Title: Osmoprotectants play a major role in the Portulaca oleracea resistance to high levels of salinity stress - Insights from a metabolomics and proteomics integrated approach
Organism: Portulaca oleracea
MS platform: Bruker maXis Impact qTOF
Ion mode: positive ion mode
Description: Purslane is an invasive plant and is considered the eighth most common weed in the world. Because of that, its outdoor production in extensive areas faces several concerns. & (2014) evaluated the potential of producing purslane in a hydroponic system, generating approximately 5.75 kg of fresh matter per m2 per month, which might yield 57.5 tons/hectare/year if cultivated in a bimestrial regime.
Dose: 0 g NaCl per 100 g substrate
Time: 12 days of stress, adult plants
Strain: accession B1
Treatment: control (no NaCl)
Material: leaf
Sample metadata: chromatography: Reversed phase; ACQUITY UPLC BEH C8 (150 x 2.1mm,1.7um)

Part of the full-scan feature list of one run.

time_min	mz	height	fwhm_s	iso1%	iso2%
14.48	489.808	2.5e3	4	-	-
14.50	868.741	2.6e4	11	60	-
14.50	889.671	1.4e4	11	59	28
14.53	873.697	7.0e3	12	70	26
14.57	397.384	1.1e4	34	-	-
14.58	717.586	2.9e3	38	-	-
14.59	915.687	1.3e4	12	60	-
14.59	899.713	7.6e3	13	64	31
14.60	894.758	2.8e4	12	66	-
14.61	1008.841	3.5e3	25	-	-
14.63	715.582	1.2e4	42	-	-
14.64	694.652	9.5e3	34	66	-
14.67	398.388	3.5e3	35	27	-
14.70	716.585	6.2e3	38	-	-
14.70	700.611	3.7e3	39	-	-
14.75	699.607	7.3e3	36	-	-
14.82	489.807	5.0e3	3	21	-
14.82	531.854	3.7e3	2	-	-
14.82	379.015	2.6e3	3	-	-
14.82	906.851	2.4e3	29	-	-
14.82	453.786	2.3e3	4	-	-
14.83	471.796	4.6e3	3	16	-
15.16	471.796	2.8e3	4	-	-
15.16	489.807	2.6e3	3	-	-
15.16	531.855	2.3e3	3	-	-
15.25	601.534	2.8e3	12	-	-
15.33	585.560	2.5e3	14	45	-
15.33	877.720	2.4e3	11	-	-
15.34	892.690	9.3e3	12	47	-
15.35	302.307	3.8e3	12	34	-
15.37	870.758	3.2e4	10	64	22
15.37	891.687	1.6e4	11	-	-
15.38	875.713	8.9e3	11	66	-
15.48	901.729	8.0e3	11	-	-
15.49	898.780	5.9e3	12	-	-
15.51	917.703	1.2e4	11	87	33
15.52	896.773	2.9e4	10	63	-
15.52	902.732	4.9e3	11	48	-
15.58	1036.873	2.7e3	24	-	-
15.62	1037.877	2.3e3	22	-	-
15.66	658.616	2.8e3	11	-	-
15.77	901.729	4.9e3	11	80	-
15.78	896.774	1.8e4	10	60	24
15.78	917.703	7.5e3	11	75	-
15.82	919.708	3.1e3	9	-	-
15.89	409.384	4.3e3	50	-	-
15.91	457.260	2.4e3	170	31	-
16.02	788.586	3.8e4	11	-	-
16.04	749.626	6.8e3	10	74	30
16.04	803.577	3.1e3	12	-	-
16.04	783.651	2.7e3	10	-	-
16.05	766.654	2.6e5	9	54	15
16.05	787.582	6.1e4	12	-	-
16.05	771.608	3.8e4	12	63	23
16.06	789.587	1.6e4	11	32	-
16.07	782.647	4.1e3	11	-	-
16.10	846.758	1.7e4	10	66	23
16.11	880.722	6.0e3	11	72	33
16.11	808.742	2.2e3	36	-	-
16.12	867.687	6.3e3	11	59	26
16.12	851.713	4.0e3	11	64	-
16.15	878.732	7.1e3	10	-	-
16.16	872.774	4.4e4	11	-	-
16.19	873.777	2.7e4	11	36	-
16.21	877.729	1.0e4	11	-	-
16.21	879.736	2.9e3	10	-	-
16.22	893.703	1.8e4	10	56	26
16.26	323.150	4.7e3	825	-	-
16.32	834.757	2.3e3	21	69	-
16.36	899.793	1.4e4	21	39	11
16.36	921.723	3.1e3	21	46	-
16.44	796.742	2.3e3	29	64	32
16.47	1020.879	4.0e3	34	-	-
16.51	898.790	2.2e4	20	-	-
16.51	919.719	1.1e4	20	61	-
16.52	903.745	6.4e3	20	65	-
16.55	822.758	3.1e3	31	-	-
16.60	1021.882	3.1e3	33	-	-
16.61	823.761	2.1e3	31	-	-
16.64	383.369	3.2e3	33	-	-
16.66	994.863	2.8e3	14	-	-
16.74	995.866	2.3e3	13	-	-
16.77	849.778	7.5e3	12	-	-
16.79	853.729	4.0e3	12	-	-
16.80	869.704	5.9e3	12	58	28
16.80	850.781	3.1e3	12	-	-
16.81	848.774	1.2e4	12	-	-
16.81	984.900	2.5e3	22	70	-
16.81	854.733	2.6e3	11	-	-
16.87	924.806	7.5e3	10	69	26
16.89	945.735	3.0e3	10	76	50
16.91	895.719	1.0e4	11	65	32
16.91	874.790	2.3e4	11	62	25
16.91	879.745	5.8e3	12	75	27
16.96	686.648	2.9e3	11	-	-
16.97	810.758	2.2e3	32	-	-
16.98	762.716	3.2e3	10	61	-
17.06	306.143	2.4e3	33	-	-
17.08	836.773	2.1e3	31	-	-
17.18	874.790	1.6e4	12	-	-
17.18	876.796	4.0e3	11	-	-
17.19	879.745	4.2e3	11	69	28
17.24	901.809	1.6e4	13	-	-
17.25	903.816	2.2e3	13	-	-
17.26	702.627	3.4e3	24	-	-
17.27	921.734	1.1e4	13	65	33
17.27	902.812	6.0e3	12	-	-
17.28	900.805	2.4e4	13	-	-
17.28	905.760	6.4e3	12	64	-
17.31	696.669	7.1e3	24	57	-
17.32	397.385	1.4e4	31	-	-
17.32	717.598	8.6e3	23	-	-
17.34	701.624	7.1e3	22	-	-
17.38	718.601	4.6e3	23	44	-
17.40	398.388	5.3e3	27	23	-
17.46	471.799	3.0e3	3	-	-
17.55	824.773	4.6e3	14	58	-
17.58	926.821	7.9e3	10	64	-
17.59	845.703	2.1e3	18	-	-
17.60	931.776	2.5e3	10	71	-
17.61	852.797	3.6e3	12	-	-
17.61	850.790	1.3e4	12	-	-
17.61	947.751	3.9e3	11	76	-
17.64	851.793	8.4e3	13	-	-
17.65	871.718	5.4e3	12	62	32
17.66	855.745	4.0e3	12	65	34
17.69	1022.894	2.3e3	13	-	-
17.71	1023.898	2.2e3	12	51	-
17.74	876.806	1.6e4	21	65	22
17.74	881.761	4.2e3	21	78	-
17.75	897.735	7.5e3	20	63	-
17.77	810.793	2.2e3	12	-	-
17.78	899.739	2.4e3	19	-	-
17.93	824.824	2.2e3	21	-	-
17.94	908.780	2.8e3	13	43	-
17.95	435.276	3.7e3	339	-	-
17.96	903.824	9.3e3	13	40	-
17.97	952.837	2.8e3	11	-	-
17.99	371.317	4.9e3	408	-	-
18.00	902.821	1.4e4	14	-	-
18.00	907.776	4.0e3	13	-	-
18.00	925.755	2.8e3	11	-	-
18.03	923.750	7.5e3	15	66	-
18.09	790.748	2.8e3	12	-	-
18.15	964.816	4.2e3	18	-	-
18.20	409.385	2.6e3	40	-	-
18.21	965.819	3.1e3	21	-	-
18.22	725.567	3.3e3	17	55	-
18.22	985.746	2.4e3	11	-	-
18.78	471.797	4.1e3	6	-	-
18.79	489.808	3.1e3	7	-	-
